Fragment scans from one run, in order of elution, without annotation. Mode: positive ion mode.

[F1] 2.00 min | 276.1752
90.055:100 252.873:18 208.883:17 226.893:12 180.888:11 123.081:7 187.096:7 151.076:5 197.890:4 81.071:3 95.050:3 248.100:3 72.937:3 215.902:2 60.045:2 71.075:2 109.065:2 135.080:2

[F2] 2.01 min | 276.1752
90.055:100 252.873:17 208.883:17 226.893:13 180.888:10 197.891:7 123.081:6 169.086:5 187.097:5 99.045:5 95.086:4 81.071:4 241.106:4 109.065:4 151.076:3 259.117:3 83.050:3 113.060:3

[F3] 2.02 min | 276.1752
90.055:100 208.883:21 252.873:16 226.893:13 180.888:13 187.097:8 197.891:6 123.081:6 151.076:5 241.108:4 169.087:4 95.050:3 81.071:3 105.071:3 72.938:3 109.065:3 223.096:2 99.045:2

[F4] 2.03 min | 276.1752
90.055:100 252.872:21 208.883:16 226.894:14 180.888:10 123.081:8 187.096:8 197.891:6 241.107:4 151.076:4 99.045:4 215.902:4 72.938:3 67.055:3 95.050:3 248.103:3 223.132:3 141.091:3

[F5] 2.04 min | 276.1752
90.055:100 252.873:20 208.883:18 226.893:12 180.888:12 187.097:8 123.080:5 151.075:5 197.892:4 241.144:3 72.938:3 241.106:3 169.086:3 99.045:3 215.901:3 71.050:3 147.023:2 111.081:2

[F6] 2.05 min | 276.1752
90.055:100 208.883:17 252.873:16 180.888:10 226.894:10 123.081:6 187.097:5 169.087:3 99.045:3 105.070:3 95.049:3 95.086:3 197.891:3 79.055:3 241.108:2

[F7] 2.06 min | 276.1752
90.055:100 252.873:18 226.894:15 208.883:14 180.887:8 187.097:7 123.081:7 197.891:6 99.044:5 169.086:3 81.070:3 95.086:3 241.143:3 95.050:3 67.055:3 97.065:2

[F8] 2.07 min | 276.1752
90.055:100 208.883:15 252.873:13 180.888:13 226.894:11 187.097:7 123.081:7 169.086:4 151.075:4 197.892:3 241.106:3 95.086:2

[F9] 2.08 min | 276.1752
90.055:100 252.873:19 208.883:16 226.893:11 180.888:9 123.081:7 187.097:7 197.891:5 241.108:4 99.044:4 95.086:3 169.086:3 72.938:3 259.117:3 223.132:3 95.050:3 71.050:3 81.071:2

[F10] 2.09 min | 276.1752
90.056:100 208.883:18 252.873:16 180.889:9 226.894:8 123.081:7 187.097:6 197.892:6 169.086:4 151.075:4 99.045:3 95.086:3 258.170:3 241.107:3 248.099:2 241.143:2 211.133:2 259.117:2

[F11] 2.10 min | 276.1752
90.055:100 180.888:15 252.873:14 208.883:13 226.893:11 123.081:7 187.097:7 197.891:5 169.086:5 95.086:3 241.143:3 151.075:2 202.057:2 95.050:2 111.081:2 241.109:2 215.901:2

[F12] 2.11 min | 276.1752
90.055:100 252.873:27 208.883:16 180.888:15 226.893:15 187.097:8 197.891:6 123.080:5 72.938:4 151.075:4 241.108:4 169.086:4 79.055:3 93.070:2 241.144:2 99.045:2 109.065:2 223.134:2

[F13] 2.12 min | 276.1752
90.055:100 252.873:26 208.883:23 226.894:18 180.888:13 123.081:7 187.097:6 197.891:6 241.107:5 72.938:5 215.902:4 169.086:4 151.076:4 93.070:3 99.044:3 95.086:3 162.877:3 241.142:3

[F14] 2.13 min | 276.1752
90.055:100 252.873:24 208.883:21 226.894:18 180.888:13 197.892:8 123.080:8 241.107:6 187.096:6 72.938:5 151.075:5 99.045:5 111.081:4 215.901:4 248.100:4 169.086:4 95.086:4 109.065:4

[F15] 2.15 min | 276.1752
90.055:100 208.883:32 252.872:30 226.894:22 180.888:18 197.891:11 123.081:8 187.097:8 241.107:7 72.938:6 241.144:5 99.045:5 139.075:5 95.086:5 259.117:5 111.081:4 141.091:4 215.902:4

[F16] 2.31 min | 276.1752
90.055:100 252.873:46 208.883:41 226.893:28 180.888:21 197.891:16 241.106:14 241.144:9 259.118:7 195.101:7 99.045:7 174.078:7 95.050:6 213.112:6 181.086:6 72.938:5 107.086:5 223.096:5

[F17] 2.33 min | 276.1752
90.055:100 252.873:30 208.883:29 226.893:21 180.888:20 197.891:11 241.106:10 259.117:7 72.938:7 241.144:7 99.045:5 160.062:5 95.050:5 213.112:4 195.101:4 188.056:4 111.080:4 123.081:4

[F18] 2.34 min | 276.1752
90.055:100 252.873:26 208.883:24 226.893:23 180.888:15 197.892:10 241.107:9 259.117:7 174.078:7 99.045:6 101.060:4 87.044:4 72.938:4 241.145:4 111.081:4 95.050:4 95.086:4 199.098:4

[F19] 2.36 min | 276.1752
90.055:100 252.873:28 208.883:25 226.894:19 180.888:13 197.892:10 241.107:7 241.143:6 72.938:6 111.081:5 259.118:5 99.044:5 87.045:5 223.096:5 155.070:4 174.077:4 95.050:4 223.133:4

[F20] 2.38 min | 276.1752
90.055:100 252.873:24 208.883:22 226.894:20 180.888:13 197.891:7 241.144:6 259.118:5 97.065:5 99.045:5 241.107:5 259.154:4 95.050:4 195.102:4 223.133:4 87.045:4 189.065:4 111.081:4

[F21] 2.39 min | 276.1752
90.055:100 252.873:24 208.883:20 226.893:16 180.888:14 241.144:6 223.133:6 197.891:6 241.107:5 259.118:5 163.112:4 111.081:4 223.096:4 99.044:3 87.045:3 259.154:3 139.075:3 95.050:3

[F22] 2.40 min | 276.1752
90.055:100 208.883:20 252.873:18 226.894:15 180.888:14 223.133:8 241.108:6 241.144:6 197.892:5 259.118:4 111.081:4 259.154:4 163.112:4 72.938:3 205.122:3 95.086:3 101.060:3 97.065:3

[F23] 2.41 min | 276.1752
90.056:100 252.873:19 208.883:16 226.894:16 180.888:11 241.143:7 223.133:6 259.118:5 241.107:5 205.122:5 197.891:4 111.081:4 99.045:4 259.154:3 163.112:3 211.134:3 107.086:3 101.060:3

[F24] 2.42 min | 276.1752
90.056:100 252.873:19 208.883:15 226.894:12 180.888:11 241.144:9 223.133:6 197.891:6 241.107:5 259.154:4 111.081:4 163.112:4 259.118:4 97.065:4 99.045:4 72.938:3 205.123:3 101.060:3

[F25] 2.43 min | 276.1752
90.056:100 208.883:15 252.873:14 226.894:12 180.888:8 241.143:8 241.107:7 223.134:6 205.122:4 259.154:4 259.118:3 99.044:3 111.081:3 72.938:3 95.050:3 97.065:3 163.112:3 197.891:3

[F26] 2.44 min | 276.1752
90.055:100 252.873:17 226.894:16 208.883:16 180.888:9 241.144:7 223.133:6 197.891:5 241.107:5 205.123:4 259.154:4 99.045:4 86.061:4 97.065:4 163.112:3 93.070:3 95.050:3 111.081:3

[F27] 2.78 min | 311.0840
125.096:100 93.070:99 109.065:94 123.044:87 69.034:87 137.060:85 107.086:80 81.070:79 117.070:78 95.050:78 116.062:77 99.045:74 95.086:73 125.060:71 151.039:70 119.086:70 105.070:65 241.086:61

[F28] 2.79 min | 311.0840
117.070:100 123.044:89 125.096:86 69.034:83 93.070:79 116.062:79 107.086:76 109.065:74 95.050:73 149.060:66 81.070:65 99.045:65 151.039:63 123.081:62 125.060:59 119.086:56 225.055:56 137.060:56

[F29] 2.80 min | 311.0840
69.034:100 149.060:98 125.096:95 93.070:91 99.045:87 123.081:82 107.086:82 81.070:77 117.070:76 123.044:75 109.065:75 95.050:69 95.086:66 137.060:62 105.070:62 151.039:62 119.086:59 125.060:57

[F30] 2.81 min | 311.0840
125.096:100 99.044:86 123.081:78 69.034:75 93.070:75 109.065:75 149.060:68 107.086:64 95.050:59 275.201:59 131.049:55 95.086:51 137.060:50 81.070:50 71.050:48 119.086:48 149.096:47 105.070:47

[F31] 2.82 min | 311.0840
125.096:100 123.081:98 99.045:85 69.034:75 189.127:72 275.201:69 93.070:67 107.086:65 109.065:56 71.050:56 95.086:55 81.071:54 105.070:48 135.081:45 127.112:45 149.060:45 119.086:44 95.050:41

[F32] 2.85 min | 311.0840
125.096:100 99.044:85 123.081:84 93.070:78 107.086:67 275.202:65 109.065:60 189.128:59 293.138:59 81.071:58 69.034:58 95.086:56 95.050:50 71.050:48 105.070:48 125.060:46 97.065:46 119.086:44

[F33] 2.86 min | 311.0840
93.070:100 293.138:94 125.096:90 99.045:86 123.081:81 107.086:70 69.034:68 275.202:66 95.086:66 81.070:62 109.065:61 95.050:60 105.070:56 71.050:56 119.086:55 125.060:54 149.096:51 209.117:49

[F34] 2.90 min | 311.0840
93.070:100 125.096:92 107.086:78 99.044:68 293.138:66 69.034:64 81.070:63 123.081:55 109.065:55 95.086:54 125.060:51 71.050:51 105.070:50 95.050:48 135.081:48 119.086:48 79.055:47 149.096:46

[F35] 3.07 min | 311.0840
123.081:100 109.065:98 125.096:95 99.045:82 275.164:82 95.086:75 69.034:72 107.086:72 93.070:68 81.070:66 166.123:64 137.060:60 125.060:59 208.170:56 71.050:53 95.050:53 267.218:53 165.091:52

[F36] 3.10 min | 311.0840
123.081:100 99.044:92 109.065:70 93.070:67 125.096:65 107.086:59 275.164:59 275.200:57 95.086:55 189.128:54 161.060:51 81.070:50 105.070:48 95.050:47 149.096:45 71.050:42 135.081:42 69.034:42

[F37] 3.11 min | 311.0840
99.045:100 123.081:87 109.065:75 125.096:72 275.164:70 107.086:69 161.060:66 95.086:64 93.070:61 105.070:55 107.050:51 81.070:51 69.034:47 95.050:47 275.200:45 149.096:44 119.086:44 165.091:43

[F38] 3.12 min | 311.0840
99.045:100 125.096:98 123.081:96 109.065:88 275.164:78 93.070:77 95.086:75 107.086:75 81.070:71 161.060:68 71.050:63 293.175:59 95.050:57 107.049:57 119.086:56 69.034:56 149.097:53 135.081:50

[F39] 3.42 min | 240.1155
223.096:100 197.059:94 225.053:74 95.050:64 150.091:59 212.047:58 106.037:58 164.079:57 222.119:55 194.116:54 159.080:54 205.086:51 105.034:49 222.031:47 184.052:42 177.091:42 222.152:39 99.044:38

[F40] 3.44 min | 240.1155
197.060:100 222.122:88 225.055:79 95.050:76 99.045:64 223.096:62 106.037:57 164.079:53 222.155:53 96.053:52 109.065:50 93.070:50 59.050:49 105.034:46 112.084:45 194.119:41 81.071:41 106.074:38

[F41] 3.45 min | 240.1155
95.050:100 222.122:79 96.053:66 164.079:64 59.050:62 197.060:62 81.071:55 106.037:54 223.097:54 225.055:54 99.045:53 222.153:52 105.034:51 140.047:50 83.050:45 124.084:44 106.074:44 134.105:43

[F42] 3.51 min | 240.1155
222.148:100 197.059:92 95.049:83 222.122:82 140.047:77 164.079:68 225.055:59 98.060:56 106.037:56 105.034:55 208.061:55 81.070:51 155.070:50 69.034:47 194.119:46 204.110:46 99.044:46 180.110:44

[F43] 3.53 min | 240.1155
95.050:100 197.059:89 140.047:83 222.122:79 222.149:72 106.037:70 164.080:64 204.110:63 93.070:54 55.055:52 225.055:50 110.069:50 81.071:50 59.050:49 105.034:47 99.045:44 83.050:43 155.070:42

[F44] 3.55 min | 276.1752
107.050:100 108.053:85 170.053:11 169.050:10 252.873:6 208.883:6 226.893:5 180.888:4 99.045:2

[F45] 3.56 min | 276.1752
107.050:100 108.053:88 170.053:12 169.050:10 252.873:4 208.883:4 226.894:4 180.888:3 99.044:2

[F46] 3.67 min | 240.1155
140.047:100 95.050:75 222.122:72 81.070:55 98.061:54 105.034:54 164.079:53 106.037:51 204.110:50 155.070:49 222.151:46 99.045:45 95.086:40 55.055:39 197.060:39 67.055:38 111.081:38 110.060:37

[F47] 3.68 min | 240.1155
222.122:100 140.047:92 164.079:91 106.037:77 105.034:64 93.070:61 95.050:59 81.071:57 222.153:57 99.045:56 67.055:52 124.076:46 138.100:45 109.065:45 69.034:44 162.100:44 154.094:44 100.048:43

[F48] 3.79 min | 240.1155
222.122:100 164.078:79 107.086:76 222.158:70 81.070:66 106.037:66 98.060:64 197.060:62 99.044:61 154.095:61 109.065:53 225.054:52 59.050:52 83.050:50 194.155:48 134.105:46 79.055:46 86.061:45

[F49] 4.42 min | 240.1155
106.037:100 105.034:94 164.079:89 163.075:29 59.050:13 222.150:6 95.050:5 60.053:4 96.053:4 53.039:3 86.061:3 194.154:3 81.071:3 197.059:2

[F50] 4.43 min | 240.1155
106.037:100 164.079:96 105.034:93 163.075:31 59.050:12 95.050:5 60.053:4 222.149:4 96.053:4 53.039:3 194.154:2

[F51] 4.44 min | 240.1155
106.037:100 164.079:94 105.034:89 163.075:30 59.050:13 95.050:5 60.053:4 222.150:3 96.053:3 53.039:3 194.154:2

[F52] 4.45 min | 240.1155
106.037:100 164.079:93 105.034:92 163.075:30 59.050:13 95.050:5 60.053:4 96.053:4 53.039:3 222.149:3 197.059:3 86.061:2

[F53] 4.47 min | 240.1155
106.037:100 164.079:97 105.034:90 163.075:32 59.050:20 60.053:8 222.150:8 95.050:7 197.059:5 96.053:4 86.061:4 222.120:3 95.086:3 81.071:2 92.058:2 154.094:2 194.154:2 154.123:2

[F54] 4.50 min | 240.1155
106.037:100 164.079:96 105.034:91 59.050:60 163.075:33 60.053:20 222.149:7 95.050:5 96.053:5 197.059:3 194.154:3 86.061:2 69.071:2 154.123:2 225.054:2 79.055:2 57.034:2 124.048:2

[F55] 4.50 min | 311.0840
125.096:100 107.086:91 93.070:70 81.070:70 293.211:68 95.086:65 275.200:61 167.070:59 105.070:52 67.055:51 137.060:51 79.055:46 55.055:44 107.050:43 123.081:42 69.034:42 109.065:41 119.086:40

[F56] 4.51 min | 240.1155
164.079:100 106.037:94 105.034:85 59.050:85 163.075:29 60.053:23 222.150:5 95.050:5 57.034:3 96.053:3 53.039:3 118.095:2 117.091:2 194.154:2

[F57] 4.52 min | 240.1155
164.079:100 106.037:96 59.050:92 105.034:90 60.053:31 163.075:31 222.151:4 95.050:4 96.053:3 57.034:3 53.039:3 117.091:3 118.095:2 123.044:2

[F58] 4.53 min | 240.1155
59.050:100 164.079:98 106.037:97 105.034:88 60.053:33 163.075:32 222.148:5 95.050:4 117.091:4 57.034:3 96.053:3 118.095:3 53.039:2

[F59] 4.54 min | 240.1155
164.079:100 106.037:97 59.050:96 105.034:83 163.075:32 60.053:30 222.150:6 117.091:4 57.034:4 95.050:4 96.053:3 118.094:3 53.039:3 194.153:2

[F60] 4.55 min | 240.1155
164.079:100 106.037:94 59.050:90 105.034:86 60.053:32 163.075:31 222.150:6 95.050:5 96.053:4 57.034:4 117.091:3 118.095:3 197.059:2 194.153:2

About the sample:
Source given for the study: chemicals
Instrument: Q Exactive Plus
Preparation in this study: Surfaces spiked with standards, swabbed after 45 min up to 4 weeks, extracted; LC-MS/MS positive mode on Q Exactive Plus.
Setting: Metal surface
Material: hydroxybupropion
Time: 45 min
Dose: 0.0005 uM
Dataset: Swabbing Project Massive Documents data
Tags: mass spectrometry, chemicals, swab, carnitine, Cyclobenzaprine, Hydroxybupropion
